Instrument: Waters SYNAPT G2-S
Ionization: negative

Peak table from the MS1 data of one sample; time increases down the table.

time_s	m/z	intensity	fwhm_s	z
836	459.821	6.3e2	36	-
836	595.792	2.5e2	36	-
836	410.777	2.3e2	28	-
836	197.901	2.3e2	44	-
836	520.791	2.2e2	35	-
836	147.934	2.2e2	35	-
836	408.843	2.0e2	31	-
840	117.936	6.8e2	33	-
840	527.808	4.9e2	36	-
840	285.905	3.9e2	39	-
840	478.762	3.7e2	28	-
840	624.789	3.6e2	36	-
840	644.733	3.3e2	39	-
840	511.842	3.2e2	31	-
840	507.794	2.6e2	31	-
840	469.812	2.4e2	48	-
840	496.773	2.2e2	56	-
840	479.768	2.2e2	24	-
840	324.854	2.2e2	28	-
840	534.829	1.5e2	36	-
840	447.820	1.4e2	39	-
844	146.931	8.7e2	24	-
844	396.996	3.2e2	64	-
844	196.911	3.1e2	33	-
844	631.698	2.8e2	28	-
844	226.875	1.8e2	44	-
844	444.862	1.6e2	28	-
844	272.882	1.6e2	31	-
848	574.744	4.3e2	43	1
848	433.867	3.7e2	75	-
848	349.847	2.1e2	39	-
848	430.770	1.7e2	15	-
848	422.831	1.3e2	28	-
848	563.714	1.1e2	39	-
852	245.893	4.3e2	52	-
852	303.909	1.8e2	62	-
852	549.798	1.7e2	44	-
852	183.912	1.5e2	31	-
855	340.827	2.2e2	32	-
855	409.841	1.6e2	36	-
